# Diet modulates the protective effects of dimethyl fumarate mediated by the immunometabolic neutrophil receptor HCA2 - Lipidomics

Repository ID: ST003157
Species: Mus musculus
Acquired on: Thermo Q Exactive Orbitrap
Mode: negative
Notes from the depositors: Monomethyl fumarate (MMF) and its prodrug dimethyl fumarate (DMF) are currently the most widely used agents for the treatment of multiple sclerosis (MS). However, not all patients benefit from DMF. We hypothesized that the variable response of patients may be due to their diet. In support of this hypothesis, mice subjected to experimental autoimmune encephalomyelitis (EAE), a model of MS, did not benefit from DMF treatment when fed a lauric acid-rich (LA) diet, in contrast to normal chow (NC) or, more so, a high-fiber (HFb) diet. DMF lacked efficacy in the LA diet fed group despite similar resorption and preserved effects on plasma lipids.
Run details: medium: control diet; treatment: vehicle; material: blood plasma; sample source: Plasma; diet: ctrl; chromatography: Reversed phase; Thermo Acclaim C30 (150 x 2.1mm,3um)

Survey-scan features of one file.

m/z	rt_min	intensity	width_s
976.5884	11.59	2.3e5	16
914.6519	11.59	2.0e5	16
879.6618	11.59	1.9e5	12
872.5632	11.59	1.3e5	25
1626.2072	11.59	1.2e5	13
936.5933	11.59	8.2e4	13
1831.1887	11.59	7.2e4	16
1014.4911	11.63	4.4e5	12
869.6105	11.63	3.5e5	22
1528.1339	11.63	3.4e5	12
780.5930	11.63	3.0e5	20
1597.1238	11.63	2.5e5	12
818.5373	11.63	2.4e5	20
889.5882	11.63	1.8e5	13
1187.5139	11.63	5.8e4	16
378.1541	11.63	5.6e4	13
1622.1321	11.69	3.1e5	13
890.6283	11.69	2.7e5	19
1084.5713	11.69	2.5e5	17
788.6269	11.69	2.4e5	13
934.6165	11.69	2.1e5	19
954.5685	11.69	1.6e5	22
1914.1512	11.69	1.5e5	22
1002.6042	11.69	1.4e5	13
728.5620	11.69	1.4e5	13
1758.1059	11.69	1.4e5	16
1152.5605	11.69	1.3e5	17
1734.1926	11.69	1.3e5	17
1022.5549	11.69	1.1e5	25
405.1899	11.69	1.0e5	52
1763.2053	11.69	8.8e4	19
1982.1322	11.69	6.9e4	37
800.5616	11.73	6.2e5	17
1642.2018	11.73	6.2e5	17
913.5825	11.73	5.4e5	13
361.1638	11.73	4.6e5	113
1472.8838	11.73	4.3e5	17
1016.5846	11.73	4.3e5	20
1554.1487	11.73	4.1e5	13
758.5723	11.73	4.1e5	20
1710.1872	11.73	4.1e5	17
1692.2215	11.73	3.9e5	13
1778.1750	11.73	3.0e5	20
980.6756	11.73	3.0e5	13
726.5461	11.73	2.9e5	13
886.5826	11.73	2.8e5	22
762.5120	11.73	2.6e5	13
1666.2074	11.73	2.0e5	17
1846.1643	11.73	1.9e5	22
1691.1232	11.73	1.9e5	20
1760.2087	11.73	1.9e5	17
788.5467	11.73	1.7e5	16
1630.2153	11.73	1.6e5	13
1828.1991	11.73	1.5e5	13
1896.1847	11.73	1.4e5	10
1744.2123	11.73	1.2e5	13
1652.2229	11.73	1.1e5	20
1802.1844	11.73	1.0e5	17
1720.2099	11.73	9.9e4	16
1870.1635	11.73	8.1e4	17
1078.5640	11.73	7.1e4	24
895.6256	11.73	7.0e4	20
851.5655	11.73	6.6e4	60
1966.1651	11.73	6.2e4	16
1804.1899	11.80	6.8e5	13
1654.1402	11.80	6.1e5	11
1872.1775	11.80	4.9e5	16
1723.1281	11.80	4.3e5	11
846.5803	11.80	4.2e5	19
932.6019	11.80	3.2e5	20
938.6108	11.80	2.8e5	31
1790.1098	11.80	2.6e5	14
871.6242	11.80	2.6e5	31
1940.1651	11.80	2.4e5	20
900.6341	11.80	2.3e5	16
873.6016	11.80	2.1e5	22
1676.2236	11.80	1.5e5	13
1074.5871	11.80	1.5e5	30
1000.5898	11.80	1.4e5	22
1858.0946	11.80	1.3e5	14
1794.1692	11.80	1.1e5	24
1726.1740	11.80	1.0e5	19
984.5592	11.80	1.0e5	35
941.5917	11.80	9.9e4	24
2076.1409	11.80	9.8e4	16
986.5680	11.80	8.9e4	13
1054.5569	11.80	8.5e4	22
1698.1925	11.80	7.9e4	13
1122.5437	11.80	7.7e4	22
815.6010	11.80	7.2e4	22
1812.1960	11.80	7.0e4	13
1070.5303	11.80	6.9e4	14
1076.5421	11.80	5.5e4	19
609.3422	11.80	5.1e4	34
2026.1382	11.80	4.9e4	34
1128.5594	11.85	6.7e5	33
841.6470	11.85	6.5e5	16
978.5084	11.85	5.6e5	14
1196.5474	11.85	3.8e5	33
1046.4954	11.85	3.1e5	16
982.5550	11.85	1.8e5	31
2008.1508	11.85	1.5e5	19
1006.5991	11.85	1.4e5	33
1114.4811	11.85	1.3e5	12
916.5665	11.85	1.1e5	19
832.5068	11.85	1.1e5	14
1009.5782	11.85	9.9e4	30
852.5395	11.85	9.7e4	12
1182.4692	11.85	8.7e4	12
1862.1531	11.85	8.2e4	24
1190.5322	11.85	7.1e4	19
1470.8748	11.85	7.1e4	18
1930.1421	11.85	6.3e4	24
878.5543	11.91	3.0e5	15
1576.1898	11.91	2.4e5	18
946.5431	11.91	1.6e5	12
1780.1699	11.91	1.5e5	41
835.6076	11.91	1.2e5	18
852.5762	11.91	1.1e5	47
1118.5299	11.91	9.9e4	25
1145.5511	11.91	7.1e4	35
832.5701	11.96	5.2e5	18
968.5424	11.96	2.7e5	18
1264.5336	11.96	2.6e5	36
1645.1952	11.96	1.8e5	24
906.5859	11.96	1.7e5	18
1036.5296	11.96	1.7e5	20
1050.5426	11.96	1.5e5	31
1713.1794	11.96	1.4e5	28
892.6460	11.96	1.2e5	28
974.5734	11.96	9.9e4	18
886.6633	11.96	9.4e4	11
1849.1480	11.96	9.2e4	18
1014.5299	11.96	9.0e4	12
1042.5595	11.96	6.9e4	14
1943.1638	11.96	6.6e4	25
836.5826	12.01	3.5e5	18
900.5557	12.01	3.4e5	18
908.6406	12.01	1.8e5	21
1332.5220	12.01	1.6e5	23
916.6459	12.01	1.5e5	14
1602.2064	12.01	1.5e5	21
1104.5196	12.01	1.3e5	20
1875.1763	12.01	1.2e5	28
1142.5755	12.01	1.1e5	32
1672.1977	12.01	9.2e4	17
1077.5614	12.01	8.8e4	30
1172.5082	12.01	8.5e4	17
1808.1725	12.01	8.0e4	17
1681.2265	12.01	7.7e4	12
904.5725	12.01	7.1e4	12
1254.5060	12.01	7.0e4	18
2011.1429	12.01	6.2e4	14
1579.1773	12.01	6.2e4	12
1984.1230	12.01	5.7e4	14
1171.5348	12.01	5.4e4	24
790.6756	12.01	5.3e4	14
1741.1783	12.01	5.2e4	12
1126.5461	12.01	5.0e4	19
1866.1296	12.01	4.9e4	11
1466.8762	12.05	7.0e5	14
936.5979	12.05	6.0e5	19
752.5627	12.05	5.7e5	14
926.5719	12.05	4.7e5	21
1004.5856	12.05	3.7e5	16
808.5862	12.05	2.5e5	16
1072.5736	12.05	2.4e5	16
674.5150	12.05	1.5e5	14
815.6333	12.05	1.4e5	17
820.5516	12.05	9.4e4	11
1400.5104	12.05	8.5e4	22
1534.8647	12.05	8.3e4	14
1186.5174	12.05	7.8e4	28
781.5724	12.05	6.3e4	19
1213.5400	12.05	5.4e4	21
1346.5409	12.05	4.6e4	17
1240.4979	12.05	4.6e4	17
1344.5270	12.05	4.1e4	11
858.5858	12.10	5.6e5	16
994.5569	12.10	3.9e5	21
1062.5448	12.10	3.0e5	19
1130.5336	12.10	2.1e5	19
1140.5620	12.10	1.6e5	16
1208.5502	12.10	1.1e5	13
1266.5050	12.10	9.8e4	16
1276.5402	12.10	6.6e4	13
1281.5262	12.10	5.4e4	16
984.5299	12.10	5.0e4	16
940.5500	12.10	4.2e4	13
792.5584	12.15	2.3e5	10
1198.5167	12.15	1.4e5	19
772.6340	12.15	1.2e5	10
520.9117	12.15	8.8e4	22
1334.4890	12.15	6.4e4	19
730.5436	12.15	6.4e4	16
938.5477	12.15	5.0e4	13
889.5847	12.19	2.7e5	16
768.5202	12.19	1.7e5	16
836.5452	12.19	1.7e5	13
588.8997	12.19	1.0e5	16
1588.1703	12.19	7.6e4	25
1657.1590	12.19	5.6e4	10
656.8882	12.19	5.4e4	16
895.6293	12.19	5.3e4	10
1048.5142	12.23	6.5e5	12
1116.5014	12.23	4.2e5	12
1184.4887	12.23	2.4e5	10
834.5225	12.23	1.7e5	12
1252.4745	12.23	1.7e5	10
861.5418	12.23	1.3e5	12
902.5100	12.23	1.3e5	12
970.4990	12.23	1.2e5	10
884.5989	12.23	1.2e5	13
1320.4593	12.23	1.1e5	10
1038.4868	12.23	1.0e5	10
900.6057	12.23	9.8e4	10
952.5885	12.23	9.2e4	13
1020.5774	12.23	8.6e4	13
997.5152	12.23	7.7e4	10
836.5119	12.23	7.1e4	16
1106.4727	12.23	6.9e4	10
1522.1625	12.23	6.7e4	10
757.5977	12.23	5.4e4	16
738.5109	12.27	1.8e5	13
854.5560	12.27	1.7e5	13
956.6776	12.27	1.3e5	13
929.5289	12.27	8.4e4	10
776.6373	12.27	8.2e4	12
1088.5636	12.27	5.0e4	10
935.6205	12.32	4.5e4	22
908.6030	12.36	7.0e5	20
814.6001	12.36	5.0e5	20
726.5470	12.36	3.4e5	19
976.5904	12.36	3.3e5	25
1522.9022	12.36	2.8e5	15
378.1541	12.36	1.1e5	36
899.4251	12.36	1.1e5	15
1180.5532	12.36	7.7e4	20
902.5637	12.36	7.0e4	25
1113.5703	12.36	7.0e4	20
876.4938	12.36	5.0e4	15
1549.3815	12.41	6.9e5	15
1514.8854	12.41	5.9e5	15
866.6311	12.41	5.4e5	32
780.5937	12.41	5.2e5	20
870.6700	12.41	4.9e5	11
343.9954	12.41	4.8e5	136
803.5657	12.41	3.9e5	18
293.1762	12.41	3.5e5	40
824.6645	12.41	3.5e5	11
896.4765	12.41	3.4e5	15
834.5712	12.41	2.8e5	17
2280.4934	12.41	2.7e5	15
822.6038	12.41	2.7e5	17
764.5276	12.41	2.5e5	11
325.1848	12.41	2.4e5	15
982.6937	12.41	1.9e5	11
311.1691	12.41	1.8e5	11
2276.4944	12.41	1.6e5	15
835.5258	12.41	1.6e5	22
1550.1532	12.41	1.4e5	11
2255.4204	12.41	1.3e5	11
860.6390	12.41	1.3e5	11
1163.2575	12.41	1.2e5	15
370.2250	12.41	1.2e5	15
339.2004	12.41	1.2e5	18
315.0421	12.41	1.2e5	57
2348.4779	12.41	1.1e5	15
370.4756	12.41	1.1e5	15
2345.4916	12.41	1.0e5	11
1503.8827	12.41	1.0e5	17
1533.7982	12.41	9.8e4	15
1915.1876	12.41	9.7e4	11
1161.2595	12.41	9.0e4	11
1950.6720	12.41	8.9e4	20
1630.8841	12.41	8.8e4	15
1590.8859	12.41	8.4e4	11
2267.4784	12.41	8.3e4	19
1936.1503	12.41	8.1e4	17
762.9472	12.41	7.5e4	12
1903.6613	12.41	7.3e4	20
1480.6419	12.41	7.1e4	12
1482.1465	12.41	6.8e4	12
870.5520	12.41	6.6e4	39
2336.4573	12.41	5.9e4	17
2387.4903	12.41	5.6e4	15
311.2023	12.41	5.4e4	28
980.5852	12.46	6.3e5	23
954.5098	12.46	6.1e5	18
950.6141	12.46	4.7e5	17
1684.8550	12.46	3.5e5	20
1022.4981	12.46	3.4e5	18
1617.3693	12.46	2.9e5	15
1582.8738	12.46	2.3e5	15
1116.5605	12.46	2.2e5	25
780.5575	12.46	2.1e5	15
1562.8958	12.46	1.6e5	15
848.5832	12.46	1.6e5	12
808.5064	12.46	1.4e5	15
1090.4840	12.46	1.3e5	17
1752.8428	12.46	1.2e5	17
1685.3554	12.46	1.1e5	15
1399.8715	12.46	1.1e5	15
932.9148	12.46	1.1e5	15
2320.5129	12.46	1.0e5	17
2292.4880	12.46	9.8e4	15
1650.8606	12.46	9.6e4	12
2416.4621	12.46	9.0e4	11
2051.1588	12.46	7.3e4	15
1158.4709	12.46	6.9e4	15
970.5529	12.46	6.7e4	36
1578.8593	12.46	6.6e4	15
877.5873	12.46	6.6e4	20
861.5970	12.46	6.2e4	28
1540.8543	12.46	5.6e4	17
854.6311	12.46	5.4e4	15
1538.8483	12.46	5.4e4	17
967.4114	12.46	5.3e4	15
1048.5732	12.51	4.0e5	23
1464.8985	12.51	3.9e5	12
1018.6029	12.51	2.5e5	17
1044.5775	12.51	2.0e5	23
1086.5899	12.51	1.5e5	23
1184.5481	12.51	1.4e5	25
1112.5639	12.51	1.3e5	23
1252.5357	12.51	9.1e4	23
898.9218	12.51	8.5e4	17
1154.5786	12.51	6.5e4	23
1248.5401	12.51	5.8e4	20
1320.5249	12.51	5.5e4	20
702.5470	12.56	2.1e5	29
725.5609	12.56	9.0e4	11
520.9116	12.56	6.0e4	13
897.6354	12.61	7.2e5	17
965.6226	12.61	3.9e5	17
1033.6106	12.61	2.3e5	13
1101.5974	12.61	1.8e5	13
1467.8920	12.61	1.2e5	17
822.5682	12.61	8.1e4	11
769.6253	12.64	5.8e5	17
892.6469	12.64	4.8e5	17
878.6039	12.64	4.2e5	14
1277.8125	12.64	2.6e5	14
843.6300	12.64	2.2e5	34
501.4328	12.64	1.9e5	10
1536.8804	12.64	1.8e5	14
1496.8842	12.64	1.7e5	10
714.5111	12.64	1.4e5	10
1625.3526	12.64	1.2e5	23
1373.8543	12.64	1.1e5	10
862.5987	12.64	1.0e5	14
1604.8693	12.64	9.9e4	10
974.6133	12.64	9.1e4	14
1565.8585	12.64	8.4e4	25
960.6362	12.64	6.0e4	10
906.6261	12.69	6.8e5	17
1455.3795	12.69	6.2e5	11
610.5434	12.69	5.4e5	11
908.6402	12.69	4.7e5	17
1489.3730	12.69	4.1e5	11
564.5377	12.69	4.0e5	11
1523.3669	12.69	3.7e5	17
1658.8401	12.69	3.5e5	14
2216.4606	12.69	2.2e5	11
1146.5314	12.69	1.9e5	14
1556.8563	12.69	1.8e5	11
627.5336	12.69	1.3e5	11
1592.3530	12.69	1.1e5	8
1214.5197	12.69	1.0e5	11
871.6188	12.73	6.5e5	17
1010.5562	12.73	5.1e5	14
1078.5455	12.73	3.3e5	14
939.6057	12.73	3.1e5	14
1007.5954	12.73	2.0e5	12
820.6117	12.73	1.2e5	14
2310.4599	12.73	1.1e5	17
1075.5818	12.73	1.1e5	11
2378.4466	12.73	9.0e4	11
1905.1748	12.73	7.6e4	28
794.5337	12.80	6.0e5	15
498.7851	12.80	4.1e5	34
512.8005	12.80	3.7e5	41
756.5931	12.80	3.3e5	17
884.6008	12.80	3.1e5	17
1438.8821	12.80	2.4e5	12
2242.4758	12.80	2.3e5	17
862.5196	12.80	1.8e5	12
952.5902	12.80	1.6e5	17
1584.9385	12.80	1.5e5	12
1594.1990	12.84	4.8e5	16
888.5354	12.84	4.7e5	16
794.5718	12.84	3.1e5	16
956.5236	12.84	2.8e5	12
1514.1531	12.84	2.8e5	12
1662.1831	12.84	2.8e5	16
1730.1737	12.84	2.0e5	12
756.5564	12.84	1.9e5	12
1960.1460	12.84	1.7e5	26
1673.2082	12.84	1.6e5	12
1604.2211	12.84	1.6e5	12
